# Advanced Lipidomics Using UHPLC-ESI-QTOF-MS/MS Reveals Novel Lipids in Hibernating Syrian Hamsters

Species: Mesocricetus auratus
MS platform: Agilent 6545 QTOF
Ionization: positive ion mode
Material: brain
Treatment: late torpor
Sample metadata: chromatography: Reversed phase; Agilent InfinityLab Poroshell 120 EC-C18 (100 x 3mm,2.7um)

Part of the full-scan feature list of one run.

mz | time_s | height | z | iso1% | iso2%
739.569 | 698 | 2.2e4 | 1 | 41 | -
858.713 | 698 | 1.2e4 | 1 | 55 | -
734.613 | 698 | 9.1e3 | 1 | 42 | -
716.558 | 698 | 7.7e3 | 1 | 47 | -
438.379 | 698 | 6.2e3 | - | - | -
936.617 | 698 | 5.7e3 | 1 | 59 | -
449.338 | 698 | 4.6e3 | - | - | -
892.653 | 698 | 4.1e3 | - | - | -
772.585 | 699 | 4.5e4 | 1 | 42 | -
830.646 | 699 | 4.3e4 | 1 | 48 | 15
866.719 | 699 | 2.9e4 | 1 | 53 | 15
626.619 | 699 | 2.6e4 | 1 | 42 | -
778.574 | 699 | 1.3e4 | 1 | 52 | -
794.567 | 699 | 1.2e4 | 1 | 48 | -
1261.370 | 699 | 8.6e3 | 1 | 121 | -
568.565 | 699 | 8.2e3 | 1 | 42 | -
800.556 | 699 | 4.6e3 | - | - | -
808.628 | 700 | 5.6e4 | 1 | 48 | -
754.574 | 700 | 2.1e4 | 1 | 51 | -
870.714 | 700 | 1.8e4 | 1 | 57 | -
786.645 | 700 | 1.7e4 | - | - | -
768.635 | 700 | 1.4e4 | 1 | 61 | 21
844.698 | 700 | 1.3e4 | 1 | 47 | -
482.405 | 700 | 7.3e3 | - | - | -
776.557 | 700 | 6.8e3 | 1 | 53 | -
816.549 | 700 | 5.5e3 | 1 | 52 | -
834.644 | 701 | 8.5e4 | 1 | 49 | 14
801.658 | 701 | 4.3e4 | 1 | 43 | 12
765.584 | 701 | 3.2e4 | 1 | 48 | 13
794.650 | 701 | 1.9e4 | 1 | 50 | -
760.630 | 701 | 1.7e4 | - | - | -
813.663 | 701 | 1.5e4 | - | - | -
844.607 | 701 | 6.9e3 | 1 | 59 | -
742.577 | 701 | 5.3e3 | 1 | 45 | 19
850.616 | 701 | 4.8e3 | 1 | 50 | -
369.384 | 701 | 3.9e3 | - | - | -
830.707 | 702 | 1.6e4 | 1 | 53 | -
852.689 | 702 | 7.2e3 | 1 | 52 | -
444.379 | 702 | 5.2e3 | 1 | 34 | -
954.628 | 702 | 4.2e3 | - | - | -
761.652 | 703 | 4.3e4 | 1 | 46 | 11
368.425 | 703 | 1.7e4 | - | - | -
783.639 | 703 | 1.1e4 | - | - | -
391.284 | 703 | 6.6e3 | - | - | -
1127.348 | 703 | 4.7e3 | 1 | 106 | 101
614.483 | 703 | 4.1e3 | - | - | -
570.457 | 703 | 4.1e3 | 1 | 42 | -
424.363 | 703 | 3.9e3 | - | - | -
780.633 | 704 | 1.1e5 | 1 | 44 | 11
758.651 | 704 | 5.8e4 | 1 | 45 | -
816.704 | 704 | 5.1e4 | 1 | 50 | 12
638.619 | 704 | 3.7e4 | 1 | 43 | -
623.620 | 704 | 3.3e4 | 1 | 45 | 9
848.659 | 704 | 1.1e4 | 1 | 54 | -
565.566 | 704 | 9.1e3 | 1 | 42 | -
787.666 | 704 | 8.5e3 | 1 | 56 | -
805.678 | 704 | 6.4e3 | - | - | -
580.566 | 704 | 6.3e3 | - | - | -
826.676 | 704 | 6.1e3 | - | - | -
827.675 | 704 | 5.4e3 | - | - | -
602.548 | 704 | 4.5e3 | - | - | -
806.648 | 705 | 1.9e4 | 1 | 48 | -
784.663 | 705 | 1.1e4 | 1 | 54 | -
842.718 | 705 | 8.9e3 | 1 | 54 | -
836.694 | 705 | 7.1e3 | 1 | 59 | -
799.668 | 706 | 6.6e3 | - | - | -
806.606 | 706 | 6.4e3 | - | - | -
371.317 | 706 | 5.4e3 | - | - | -
817.650 | 706 | 4.7e3 | - | - | -
369.428 | 706 | 4.5e3 | - | - | -
512.415 | 706 | 4.1e3 | - | - | -
526.519 | 707 | 1.4e4 | 1 | 39 | -
776.621 | 707 | 1.2e4 | 1 | 49 | -
796.664 | 707 | 8.5e3 | - | - | -
464.358 | 707 | 7.1e3 | - | - | -
792.627 | 707 | 4.2e3 | - | - | -
780.592 | 708 | 2.0e5 | 1 | 48 | 12
548.505 | 708 | 1.6e5 | 1 | 36 | 6
802.573 | 708 | 5.9e4 | 1 | 40 | 17
807.597 | 708 | 2.8e4 | 1 | 43 | -
824.555 | 708 | 2.6e4 | 1 | 46 | 17
818.648 | 708 | 2.1e4 | 1 | 46 | 16
475.415 | 708 | 1.6e4 | 1 | 37 | -
589.531 | 708 | 1.3e4 | 1 | 45 | 12
838.644 | 708 | 7.4e3 | 1 | 53 | -
746.606 | 708 | 5.4e3 | 1 | 44 | -
419.352 | 708 | 5.3e3 | - | - | -
668.561 | 708 | 5.1e3 | - | - | -
906.557 | 708 | 4.4e3 | - | - | -
802.636 | 709 | 2.2e4 | 1 | 48 | 14
704.559 | 709 | 7.1e3 | - | - | -
774.539 | 710 | 2.2e4 | 1 | 42 | -
691.527 | 710 | 1.4e4 | - | - | -
836.659 | 710 | 1.3e4 | 1 | 51 | -
1337.389 | 710 | 7.3e3 | - | - | -
856.541 | 710 | 4.1e3 | - | - | -
590.464 | 710 | 3.9e3 | 1 | 33 | -
730.576 | 711 | 3.0e5 | 1 | 39 | 8
752.557 | 711 | 6.0e4 | 1 | 41 | -
788.627 | 711 | 4.8e4 | 1 | 48 | -
686.572 | 711 | 2.4e4 | 1 | 46 | 13
772.621 | 711 | 1.1e4 | 1 | 53 | -
727.594 | 711 | 8.0e3 | 1 | 51 | -
843.667 | 711 | 4.8e3 | 1 | 67 | -
872.727 | 711 | 4.1e3 | - | - | -
605.455 | 711 | 3.8e3 | - | - | -
884.732 | 712 | 8.6e5 | 1 | 56 | 14
826.679 | 712 | 8.0e5 | 1 | 53 | 13
848.661 | 712 | 7.2e5 | 1 | 53 | -
808.668 | 712 | 6.3e5 | 1 | 49 | -
858.716 | 712 | 5.1e5 | 1 | 50 | 12
800.663 | 712 | 4.8e5 | 1 | 46 | 11
822.645 | 712 | 4.5e5 | 1 | 47 | -
782.652 | 712 | 3.9e5 | 1 | 47 | 11
756.592 | 712 | 2.7e5 | 1 | 42 | 10
814.645 | 712 | 3.9e4 | 1 | 51 | -
864.633 | 712 | 2.8e4 | 1 | 49 | 21
748.622 | 712 | 2.7e4 | 1 | 45 | 12
664.624 | 712 | 2.2e4 | 1 | 44 | 14
646.612 | 712 | 1.8e4 | 1 | 41 | -
838.617 | 712 | 1.7e4 | 1 | 48 | -
851.668 | 712 | 1.5e4 | - | - | -
620.597 | 712 | 1.2e4 | 1 | 48 | -
638.608 | 712 | 1.2e4 | 1 | 51 | -
825.653 | 712 | 9.4e3 | - | - | -
798.639 | 712 | 8.9e3 | - | - | -
644.561 | 712 | 5.7e3 | - | - | -
670.580 | 712 | 5.0e3 | 1 | 50 | -
551.504 | 712 | 4.0e3 | - | - | -
774.638 | 713 | 8.2e4 | 1 | 40 | 11
778.572 | 713 | 3.8e4 | 1 | 41 | -
930.661 | 713 | 9.9e3 | 1 | 57 | -
904.645 | 713 | 6.5e3 | 1 | 57 | -
617.512 | 714 | 2.4e4 | 1 | 37 | -
612.556 | 714 | 2.2e4 | 1 | 40 | -
577.519 | 714 | 1.4e4 | 1 | 37 | -
640.588 | 714 | 1.3e4 | 1 | 48 | 31
589.461 | 714 | 1.1e4 | - | - | -
800.554 | 714 | 9.9e3 | 1 | 56 | -
881.564 | 714 | 4.5e3 | 1 | 87 | 36
796.619 | 714 | 4.0e3 | 1 | 63 | -
662.572 | 715 | 1.4e5 | 1 | 42 | 9
667.527 | 715 | 7.6e4 | 1 | 42 | 9
873.267 | 715 | 3.3e4 | 1 | 77 | 65
832.240 | 715 | 1.6e4 | - | - | -
683.501 | 715 | 1.5e4 | 1 | 45 | -
645.545 | 715 | 1.2e4 | - | - | -
703.598 | 715 | 1.1e4 | 1 | 51 | -
581.561 | 715 | 1.0e4 | 1 | 46 | -
627.534 | 715 | 7.6e3 | 1 | 47 | -
341.305 | 715 | 5.7e3 | - | - | -
820.663 | 715 | 4.3e3 | - | - | -
468.389 | 715 | 4.3e3 | - | - | -
652.637 | 716 | 5.0e5 | 1 | 39 | 7
594.582 | 716 | 7.5e4 | 1 | 42 | 10
678.651 | 716 | 5.0e4 | 1 | 44 | 12
576.571 | 716 | 4.2e4 | 1 | 43 | -
616.564 | 716 | 3.4e4 | 1 | 39 | 9
783.609 | 716 | 7.2e3 | - | - | -
522.597 | 716 | 5.2e3 | 1 | 39 | -
804.588 | 716 | 4.5e3 | - | - | -
602.587 | 716 | 3.9e3 | 1 | 46 | -
832.666 | 717 | 6.9e5 | 1 | 53 | 13
868.737 | 717 | 6.5e5 | 1 | 53 | 13
810.683 | 717 | 5.4e5 | 1 | 47 | 11
813.686 | 717 | 4.6e5 | 1 | 45 | -
835.669 | 717 | 8.2e4 | - | - | -
792.671 | 717 | 7.5e4 | 1 | 48 | -
806.648 | 717 | 5.1e4 | 1 | 50 | -
842.719 | 717 | 4.5e4 | 1 | 51 | 14
785.668 | 717 | 2.0e4 | 1 | 31 | -
914.666 | 717 | 1.1e4 | 1 | 55 | -
766.655 | 717 | 6.2e3 | 1 | 70 | 29
648.627 | 717 | 6.1e3 | - | - | -
787.669 | 718 | 4.0e4 | 1 | 49 | 17
113.108 | 718 | 2.0e4 | - | - | -
141.139 | 718 | 1.2e4 | - | - | -
695.676 | 718 | 8.2e3 | - | - | -
624.609 | 718 | 5.0e3 | 1 | 47 | -
638.572 | 718 | 4.8e3 | 1 | 52 | -
802.678 | 719 | 4.0e5 | 1 | 58 | 15
824.660 | 719 | 3.8e5 | 1 | 46 | -
850.675 | 719 | 1.8e5 | 1 | 46 | 12
828.693 | 719 | 1.8e5 | 1 | 58 | 17
860.731 | 719 | 1.3e5 | 1 | 47 | 12
886.746 | 719 | 5.8e4 | 1 | 53 | -
704.667 | 719 | 5.5e4 | 1 | 49 | 12
790.632 | 719 | 5.2e4 | 1 | 42 | -
840.636 | 719 | 2.1e4 | 1 | 45 | -
640.623 | 719 | 1.8e4 | 1 | 45 | -
774.601 | 719 | 1.3e4 | 1 | 45 | -
866.651 | 719 | 1.0e4 | 1 | 54 | -
906.661 | 719 | 9.7e3 | 1 | 51 | -
666.639 | 719 | 8.8e3 | - | - | -
755.616 | 719 | 4.8e3 | - | - | -
812.614 | 719 | 4.7e3 | - | - | -
846.643 | 719 | 4.3e3 | - | - | -
836.662 | 720 | 2.8e5 | 1 | 46 | 12
816.649 | 720 | 1.6e5 | 1 | 45 | 11
796.667 | 720 | 9.9e4 | 1 | 52 | 14
